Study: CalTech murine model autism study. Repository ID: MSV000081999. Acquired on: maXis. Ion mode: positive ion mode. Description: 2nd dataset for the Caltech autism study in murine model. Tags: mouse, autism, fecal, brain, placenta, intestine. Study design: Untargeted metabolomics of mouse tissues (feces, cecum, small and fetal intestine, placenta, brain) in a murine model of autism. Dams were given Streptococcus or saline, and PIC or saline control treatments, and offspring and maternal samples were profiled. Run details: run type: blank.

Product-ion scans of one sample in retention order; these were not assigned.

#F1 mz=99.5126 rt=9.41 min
97.0077 100
96.0074 46

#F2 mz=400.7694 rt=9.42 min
389.2555 100
184.0729 57
388.2579 49
379.2565 44
389.7493 34
380.2484 28
390.2775 26
371.2539 25
391.2434 25
380.9967 19
387.7616 19
378.7520 18
391.7673 18
392.2643 17
256.0031 16
225.0955 15
372.2533 15
337.2020 13

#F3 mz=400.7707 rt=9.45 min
184.0729 100
389.2605 64
379.7543 46
390.2459 38
390.7605 35
379.2542 32
380.2632 32
337.2064 21
313.2008 21
86.0959 17
380.2078 14
307.2175 14
339.2221 14
387.7607 14
329.2010 13
293.1410 13
179.0714 13
311.1954 13

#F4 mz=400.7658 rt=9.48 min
184.0742 100
390.2573 55
389.2609 37
388.2503 33
389.7542 32
391.2592 31
379.2603 29
372.7393 25
388.7658 22
264.2732 21
377.6853 21
357.2371 21
339.2265 19
380.2521 19
338.2108 19
379.7720 18
379.2108 17
331.2422 16

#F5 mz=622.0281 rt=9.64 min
622.0294 100
411.9819 11
478.0050 9
619.3671 9
212.9170 8
351.9579 7
262.9352 7
331.9523 7
540.0182 6
228.9209 6
413.9794 6
590.6675 6
558.0174 6
483.3464 5
311.9594 5
358.9597 5
393.9525 5
418.2003 4

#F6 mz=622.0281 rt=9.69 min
622.0290 100
558.0132 12
246.9213 9
532.3323 6
565.3009 6
477.9959 6
619.3715 6
331.9511 6
336.9570 5
343.4197 5
265.2729 5
289.9496 4
475.9822 4
540.0098 4
169.0152 4
229.9524 4
269.9968 4
620.3864 4

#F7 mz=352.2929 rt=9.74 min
184.0741 100
264.2699 25
265.2693 17
343.2878 12
331.3044 8
86.0969 8
343.7887 8
131.0887 6
256.2540 6
186.0794 6
239.2397 5
313.2917 5
77.0068 5
151.1519 3
97.0938 3
194.9265 3
256.2171 3
264.1981 3

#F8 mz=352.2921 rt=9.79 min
184.0751 100
264.2696 65
343.2868 20
343.7900 12
125.0014 10
331.3009 8
109.1091 5
88.0796 5
168.1577 4
294.9636 4
308.9032 4
226.0997 4
262.2513 4
296.2804 4
97.1064 4
238.9126 4
82.0645 4
147.0841 4

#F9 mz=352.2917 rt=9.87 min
184.0738 100
264.2692 27
343.2871 14
256.2660 11
265.2707 8
283.1735 6
86.0953 6
182.9155 6
239.2381 5
163.0952 5
121.1006 5
167.0802 5
97.1044 5
75.0241 4
101.0431 4
269.2296 4
332.3170 4
331.2921 4

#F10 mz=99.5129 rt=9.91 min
97.0096 100
88.0055 27
88.0219 20
97.0424 20

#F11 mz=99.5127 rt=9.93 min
97.0080 100
88.0038 35
88.9992 28
87.0051 27
96.0075 22

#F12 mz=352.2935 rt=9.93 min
184.0745 100
264.2699 54
343.2839 39
331.3044 19
265.2757 13
224.1805 12
256.2560 11
266.2728 10
344.2897 9
343.7838 8
334.9877 7
293.8804 7
215.1841 7
214.8790 6
344.2479 6
329.1576 6
184.0445 6
224.0869 6

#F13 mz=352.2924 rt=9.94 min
184.0734 100
264.2706 59
343.2860 21
343.7935 15
331.2966 14
86.0954 9
313.2864 8
265.2404 8
257.2626 8
265.2754 7
184.0365 7
95.0836 7
182.9552 7
310.9692 7
131.0925 6
135.9291 6
124.9975 5
217.9562 5

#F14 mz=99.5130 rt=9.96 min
97.0092 100
87.0043 40
98.0042 37
88.0038 35
95.9975 32
88.0213 28
83.0870 21

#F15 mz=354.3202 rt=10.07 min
184.0750 100
264.2700 47
131.0893 21
75.0260 13
343.2834 13
185.0809 12
124.9987 10
331.3036 10
329.9261 7
332.3145 7
188.0875 6
344.2899 6
314.2983 6
139.1531 5
186.0773 5
265.2713 5
288.9987 5
211.0948 5

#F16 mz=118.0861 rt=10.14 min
118.0862 100
76.9328 8

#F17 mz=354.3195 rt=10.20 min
184.0737 100
331.2981 79
264.2755 70
354.3187 47
239.2291 20
265.2674 19
332.3018 18
101.0463 16
75.0256 15
343.2888 15
301.2393 15
344.2865 14
251.1949 14
288.8362 14
349.3102 14
294.2392 13
338.1082 13
352.1112 12

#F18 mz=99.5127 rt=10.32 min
99.5111 100
98.0043 73
97.0006 71
89.5076 59
91.2595 29

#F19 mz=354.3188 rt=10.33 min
184.0736 100
264.2675 81
354.3222 27
331.3027 23
343.2886 21
332.3013 19
343.7892 14
275.2436 11
184.0481 9
95.0166 8
185.0707 8
313.2979 8
326.7745 8
157.1038 8
148.0854 7
340.7638 6
349.8511 6
239.2328 6

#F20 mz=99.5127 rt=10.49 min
97.0093 100
87.9969 14
88.0209 13
98.0055 12
82.0606 12
78.9967 10

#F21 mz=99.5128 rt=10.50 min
97.0103 100
87.0053 39
88.0044 23
92.9466 18
98.0072 18
97.0332 15

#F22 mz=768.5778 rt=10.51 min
184.0743 100
627.5265 12
629.5417 7
195.0057 7
625.5209 6
121.0990 5
628.5404 5
176.9852 5
766.5148 5
146.9823 4
625.4807 4
765.5067 4
766.0175 4
284.3011 4
147.1161 4
124.0171 3
765.5601 3
363.2904 3

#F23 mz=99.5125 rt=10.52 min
97.0100 100
88.0059 48
90.9990 10
98.0030 7

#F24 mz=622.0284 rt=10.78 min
622.0272 100
619.3639 12
540.0098 9
252.2685 7
245.9414 7
274.9311 6
287.9496 6
414.0179 6
157.1237 5
249.9907 5
264.2684 5
620.3864 5
453.3012 5
575.8333 5
575.3635 4
575.0970 4
556.8021 4
314.9521 4

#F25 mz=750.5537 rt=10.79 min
184.0732 100
750.5590 23
747.5942 17
577.5189 15
185.0756 10
611.5367 7
578.5245 7
748.6093 7
361.2755 7
746.6041 6
125.0000 4
747.4811 4
748.5437 4
609.5422 4
313.2769 3
390.2742 3
387.2840 3
613.5456 3

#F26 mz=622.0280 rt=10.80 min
622.0313 100
540.0073 15
245.9377 7
393.9700 6
620.3703 6
477.9858 6
239.2364 5
311.9552 5
619.3575 5
475.9995 4
330.9957 4
204.1525 4
323.7263 4
115.0713 4
274.9326 4
558.6458 4
440.2583 3
412.9717 3

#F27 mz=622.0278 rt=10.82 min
622.0288 100
619.3649 16
290.9371 8
558.0213 8
267.9472 7
175.1409 7
539.9598 6
321.7735 6
589.0276 6
618.3487 5
341.0576 5
404.1068 5
540.0068 5
269.9328 5
373.9646 5
555.6527 5
604.4771 5
485.7404 5

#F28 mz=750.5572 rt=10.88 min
184.0746 100
750.5599 30
747.5750 16
577.5230 13
746.5863 12
185.0772 11
578.5214 9
611.5342 8
361.2776 6
748.6143 5
606.5620 5
364.2643 4
330.2780 4
747.5013 3
611.4885 3
388.3006 3
105.0693 3
359.2490 3

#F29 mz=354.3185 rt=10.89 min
184.0735 100
354.3209 73
264.2741 53
331.3028 47
239.2336 47
131.0892 24
343.7875 18
332.3070 17
86.1087 15
155.1739 15
331.8275 14
344.7866 13
118.0738 13
95.0848 12
75.0270 11
97.0992 11
124.9980 11
343.2843 11

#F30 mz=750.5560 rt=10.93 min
184.0732 100
750.5636 21
185.0750 8
611.5370 8
747.5790 8
577.5272 8
748.6022 6
747.4888 5
361.2744 5
387.2882 5
746.5780 4
279.2653 3
578.5266 3
123.1014 3
365.2664 3
83.0830 3
183.8610 2
422.7729 2
